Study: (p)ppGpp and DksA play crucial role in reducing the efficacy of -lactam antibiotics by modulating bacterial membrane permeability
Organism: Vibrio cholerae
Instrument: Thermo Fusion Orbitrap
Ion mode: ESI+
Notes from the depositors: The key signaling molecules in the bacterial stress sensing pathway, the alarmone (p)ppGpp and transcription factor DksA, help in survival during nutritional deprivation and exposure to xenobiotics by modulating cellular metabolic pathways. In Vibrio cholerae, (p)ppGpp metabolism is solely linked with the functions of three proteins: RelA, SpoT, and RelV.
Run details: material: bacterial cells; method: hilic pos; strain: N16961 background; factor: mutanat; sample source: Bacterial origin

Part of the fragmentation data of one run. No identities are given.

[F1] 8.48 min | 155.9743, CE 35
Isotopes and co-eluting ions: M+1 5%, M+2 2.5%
83.0607 / 457 | 86.1189 / 250 | 110.0716 / 999 | 114.0920 / 571

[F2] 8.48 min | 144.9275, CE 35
72.0812 / 999 | 128.1075 / 231 | 128.9475 / 118 | 144.9280 / 379

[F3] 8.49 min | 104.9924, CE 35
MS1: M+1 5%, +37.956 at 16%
55.4785 / 903 | 60.9835 / 826 | 62.5138 / 909 | 65.5020 / 945 | 78.6541 / 875 | 80.6029 / 918
86.9280 / 999

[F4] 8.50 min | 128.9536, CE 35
62.9821 / 407 | 69.1012 / 315 | 70.0654 / 999 | 80.0468 / 317 | 81.9979 / 305 | 82.0654 / 543
91.9252 / 370 | 128.9540 / 435

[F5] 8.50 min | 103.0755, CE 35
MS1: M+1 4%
62.0126 / 181 | 69.0836 / 162 | 81.9195 / 184 | 86.0969 / 999

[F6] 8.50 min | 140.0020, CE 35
57.0875 / 522 | 69.0338 / 999 | 73.9272 / 426 | 102.0402 / 451

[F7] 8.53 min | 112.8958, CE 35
58.0335 / 551 | 70.0654 / 999 | 79.9273 / 590

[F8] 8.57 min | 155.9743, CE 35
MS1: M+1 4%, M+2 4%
60.9654 / 382 | 64.9030 / 386 | 83.0606 / 562 | 110.0718 / 999 | 114.0916 / 777

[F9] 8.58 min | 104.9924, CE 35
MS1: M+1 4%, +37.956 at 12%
58.4877 / 848 | 59.8203 / 999 | 63.8488 / 858 | 66.5198 / 886 | 98.4869 / 901

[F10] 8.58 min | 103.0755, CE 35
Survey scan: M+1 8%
52.5945 / 206 | 52.7282 / 239 | 63.8469 / 221 | 77.8540 / 205 | 77.8990 / 240 | 80.5690 / 220
86.0970 / 999 | 94.4780 / 231 | 99.1670 / 202 | 99.4002 / 202

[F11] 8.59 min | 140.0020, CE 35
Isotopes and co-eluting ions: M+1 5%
55.7962 / 487 | 64.8217 / 504 | 69.0338 / 999 | 77.4071 / 516 | 87.6397 / 499 | 107.9125 / 557
121.4407 / 659 | 122.6741 / 549

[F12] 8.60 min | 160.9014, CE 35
54.0595 / 213 | 72.0810 / 999 | 78.0968 / 269 | 133.9126 / 224 | 160.9021 / 541

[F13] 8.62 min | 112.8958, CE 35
53.0711 / 549 | 70.0654 / 999 | 74.9147 / 424 | 95.9292 / 409 | 103.1138 / 457 | 109.9036 / 470

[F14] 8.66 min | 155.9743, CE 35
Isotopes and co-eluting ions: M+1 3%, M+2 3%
50.9236 / 332 | 58.9457 / 314 | 83.0608 / 419 | 110.0717 / 910 | 114.0918 / 999

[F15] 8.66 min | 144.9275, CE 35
68.0350 / 250 | 70.0655 / 408 | 72.0811 / 687 | 86.0605 / 999 | 140.1352 / 282 | 144.9276 / 310

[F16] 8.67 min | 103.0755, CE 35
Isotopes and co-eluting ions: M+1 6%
51.5860 / 175 | 54.0962 / 159 | 56.9089 / 182 | 57.5352 / 198 | 62.4627 / 193 | 72.1193 / 172
74.7229 / 199 | 78.0382 / 166 | 86.0969 / 999 | 91.3325 / 209

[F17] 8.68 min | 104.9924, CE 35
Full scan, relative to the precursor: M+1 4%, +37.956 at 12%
50.3271 / 830 | 60.8617 / 999 | 64.9190 / 832 | 96.1595 / 865

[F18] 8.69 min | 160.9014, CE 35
57.0242 / 339 | 72.0810 / 703 | 128.0105 / 322 | 160.9017 / 999

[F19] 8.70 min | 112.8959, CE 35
53.9499 / 310 | 70.0653 / 999 | 75.0677 / 326

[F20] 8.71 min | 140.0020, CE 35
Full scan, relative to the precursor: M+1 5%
53.9092 / 642 | 69.0337 / 999 | 75.0025 / 610 | 123.1169 / 641

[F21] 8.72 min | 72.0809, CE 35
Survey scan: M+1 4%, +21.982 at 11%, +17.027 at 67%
54.7030 / 44 | 72.0812 / 999

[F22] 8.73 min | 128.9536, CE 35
58.9157 / 109 | 67.0362 / 127 | 70.0656 / 999 | 112.0872 / 125 | 128.9541 / 141

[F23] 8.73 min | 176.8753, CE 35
60.0560 / 242 | 70.0654 / 999 | 71.0687 / 961 | 110.0629 / 263 | 176.8757 / 560

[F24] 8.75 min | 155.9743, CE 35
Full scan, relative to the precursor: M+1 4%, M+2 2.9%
52.1741 / 297 | 53.5514 / 317 | 55.3370 / 324 | 58.7699 / 354 | 91.6872 / 390 | 110.0717 / 999
114.0916 / 887 | 137.4469 / 347 | 152.1759 / 326

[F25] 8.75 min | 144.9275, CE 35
72.0812 / 999 | 86.0604 / 849 | 119.0189 / 691 | 126.8897 / 620 | 144.9277 / 823

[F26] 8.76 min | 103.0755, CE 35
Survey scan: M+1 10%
50.3479 / 213 | 51.3094 / 195 | 53.1668 / 178 | 57.4168 / 170 | 59.9016 / 183 | 62.5564 / 207
68.6636 / 201 | 74.1449 / 231 | 86.0968 / 999 | 86.1710 / 219 | 87.5977 / 185 | 88.7279 / 196
95.8516 / 190

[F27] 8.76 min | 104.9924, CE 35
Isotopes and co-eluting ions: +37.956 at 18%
52.4270 / 869 | 52.5214 / 999 | 59.3432 / 859 | 59.8418 / 911 | 59.8622 / 950 | 63.2086 / 987
72.3286 / 890 | 73.0878 / 830 | 102.3075 / 959

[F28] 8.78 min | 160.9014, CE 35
53.9478 / 269 | 107.9031 / 324 | 121.0543 / 322 | 160.9018 / 999

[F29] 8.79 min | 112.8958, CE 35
70.0654 / 999 | 82.0318 / 831 | 89.9844 / 983 | 106.8600 / 826

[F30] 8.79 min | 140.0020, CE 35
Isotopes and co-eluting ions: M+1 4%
69.0338 / 999 | 69.9344 / 623 | 102.0131 / 483 | 114.1488 / 727

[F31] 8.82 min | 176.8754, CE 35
59.0704 / 426 | 70.0653 / 513 | 92.1103 / 421 | 103.0800 / 427 | 167.8874 / 524 | 176.8755 / 999

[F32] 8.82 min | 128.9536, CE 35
52.5743 / 139 | 56.6961 / 150 | 70.0655 / 999 | 76.3595 / 157 | 78.8963 / 157 | 92.1484 / 188
106.2278 / 160

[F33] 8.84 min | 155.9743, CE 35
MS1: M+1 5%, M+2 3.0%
78.0245 / 336 | 89.9241 / 297 | 110.0716 / 815 | 114.0916 / 999 | 116.9611 / 321 | 141.0769 / 315

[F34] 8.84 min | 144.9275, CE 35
86.0603 / 918 | 87.0633 / 634 | 121.9666 / 887 | 144.9277 / 999

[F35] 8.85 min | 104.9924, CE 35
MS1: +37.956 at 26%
52.0117 / 732 | 56.2669 / 719 | 67.3857 / 807 | 67.5756 / 705 | 74.9618 / 999

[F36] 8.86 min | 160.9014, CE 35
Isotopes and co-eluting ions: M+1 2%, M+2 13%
50.5069 / 215 | 54.2021 / 233 | 58.5266 / 204 | 66.0221 / 211 | 67.7928 / 227 | 70.8829 / 217
146.7328 / 223 | 150.6984 / 278 | 160.9019 / 999

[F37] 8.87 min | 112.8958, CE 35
68.9568 / 840 | 70.0654 / 975 | 72.0813 / 999 | 104.9553 / 749

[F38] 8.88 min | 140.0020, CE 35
52.8738 / 536 | 69.0339 / 999 | 71.5552 / 516 | 95.7205 / 564

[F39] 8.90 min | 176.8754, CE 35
71.0688 / 520 | 113.9202 / 440 | 160.8569 / 415 | 176.8759 / 999

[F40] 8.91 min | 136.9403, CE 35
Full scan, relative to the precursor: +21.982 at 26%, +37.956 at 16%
53.9606 / 328 | 56.0764 / 358 | 81.0701 / 999

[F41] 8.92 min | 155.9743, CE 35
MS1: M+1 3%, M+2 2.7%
71.0062 / 497 | 103.9531 / 472 | 110.0714 / 573 | 114.0915 / 999

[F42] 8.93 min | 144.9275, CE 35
51.8239 / 774 | 52.2547 / 604 | 61.1215 / 598 | 62.4715 / 739 | 66.2300 / 639 | 72.0447 / 999
75.1310 / 610 | 79.3215 / 668 | 88.2291 / 647 | 112.6668 / 723 | 115.0696 / 752 | 119.7712 / 637
122.4515 / 640 | 135.6544 / 696 | 144.9282 / 792

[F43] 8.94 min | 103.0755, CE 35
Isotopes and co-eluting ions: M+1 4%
55.0643 / 293 | 57.4668 / 223 | 61.1575 / 272 | 61.2167 / 291 | 63.9396 / 250 | 82.6828 / 242
86.0967 / 999 | 94.3192 / 259

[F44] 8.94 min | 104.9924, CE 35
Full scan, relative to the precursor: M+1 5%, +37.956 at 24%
51.4681 / 829 | 51.6096 / 843 | 55.4241 / 999 | 68.3981 / 790 | 73.2655 / 832 | 90.3802 / 924

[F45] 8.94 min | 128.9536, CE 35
70.0654 / 999 | 92.8614 / 299 | 99.1004 / 285 | 99.1041 / 316

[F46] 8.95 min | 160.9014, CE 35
54.3490 / 375 | 54.3505 / 266 | 61.4526 / 306 | 71.2780 / 315 | 72.4875 / 344 | 73.5148 / 311
98.9090 / 297 | 160.9016 / 999

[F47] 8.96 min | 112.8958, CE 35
59.5225 / 705 | 60.3794 / 690 | 63.2586 / 835 | 73.2226 / 999 | 94.0295 / 850 | 104.0232 / 853
106.8103 / 832

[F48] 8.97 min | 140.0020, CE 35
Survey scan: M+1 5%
52.6501 / 661 | 52.8169 / 615 | 52.8705 / 527 | 52.9889 / 563 | 56.3732 / 581 | 56.8772 / 602
58.3861 / 612 | 65.3549 / 589 | 69.0338 / 999 | 71.5914 / 649 | 85.2135 / 621 | 105.7284 / 671
112.8793 / 625 | 127.8240 / 562

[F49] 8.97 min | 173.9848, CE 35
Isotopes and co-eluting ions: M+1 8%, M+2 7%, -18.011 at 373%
70.0654 / 323 | 83.9757 / 184 | 100.0761 / 999 | 147.8612 / 200

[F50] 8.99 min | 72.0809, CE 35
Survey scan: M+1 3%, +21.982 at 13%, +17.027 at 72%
54.1821 / 72 | 54.9682 / 55 | 56.0147 / 53 | 56.4298 / 64 | 57.4499 / 65 | 62.1903 / 67
68.2717 / 59 | 69.7585 / 52 | 72.0812 / 999

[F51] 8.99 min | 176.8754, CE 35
53.0809 / 765 | 75.0005 / 736 | 85.0266 / 683 | 99.9234 / 697 | 120.1470 / 760 | 172.9442 / 813
176.8758 / 999

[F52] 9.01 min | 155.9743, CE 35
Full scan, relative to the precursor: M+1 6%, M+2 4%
60.9324 / 385 | 110.0715 / 750 | 114.0917 / 999 | 132.9766 / 502 | 143.1322 / 447

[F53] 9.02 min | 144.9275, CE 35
90.9869 / 987 | 96.9326 / 989 | 125.0634 / 933 | 129.1188 / 999

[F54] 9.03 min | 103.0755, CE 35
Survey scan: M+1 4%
53.4784 / 169 | 60.2776 / 185 | 63.0591 / 177 | 63.1076 / 185 | 69.7981 / 216 | 74.8610 / 198
86.0970 / 999

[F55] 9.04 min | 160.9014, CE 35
58.4990 / 281 | 62.3578 / 314 | 71.0157 / 264 | 76.5865 / 245 | 77.6301 / 264 | 78.4695 / 260
140.3788 / 270 | 159.3587 / 257 | 160.9019 / 999

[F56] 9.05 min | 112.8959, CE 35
53.8922 / 639 | 60.9754 / 696 | 88.9826 / 851 | 112.8958 / 999

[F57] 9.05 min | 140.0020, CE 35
59.9603 / 563 | 69.0338 / 999 | 133.8649 / 564

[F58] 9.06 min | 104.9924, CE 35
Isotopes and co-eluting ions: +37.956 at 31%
50.2172 / 992 | 52.1987 / 914 | 52.9610 / 903 | 60.9503 / 894 | 75.5708 / 922 | 100.7195 / 999

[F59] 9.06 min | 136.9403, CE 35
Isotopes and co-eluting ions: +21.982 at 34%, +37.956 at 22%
81.0701 / 999 | 95.0855 / 767 | 119.0356 / 966

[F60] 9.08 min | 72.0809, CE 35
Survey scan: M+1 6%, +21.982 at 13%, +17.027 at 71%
68.1433 / 45 | 72.0812 / 999

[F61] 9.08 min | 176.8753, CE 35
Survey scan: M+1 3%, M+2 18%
52.8816 / 373 | 52.9510 / 610 | 56.3571 / 376 | 58.4922 / 418 | 58.7952 / 380 | 59.3054 / 393
109.3449 / 453 | 139.3289 / 436 | 154.4551 / 398 | 176.8761 / 999

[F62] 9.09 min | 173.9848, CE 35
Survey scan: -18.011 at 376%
55.0081 / 178 | 80.0826 / 185 | 86.9121 / 217 | 93.9932 / 163 | 100.0762 / 999 | 167.1061 / 230

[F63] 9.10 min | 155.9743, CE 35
52.3684 / 362 | 52.7600 / 435 | 53.7063 / 398 | 63.1816 / 394 | 64.5581 / 384 | 78.8421 / 409
88.7797 / 401 | 93.7292 / 433 | 101.4000 / 387 | 102.5879 / 345 | 110.0717 / 489 | 114.0919 / 999
114.5716 / 433 | 124.3404 / 430 | 132.1144 / 417
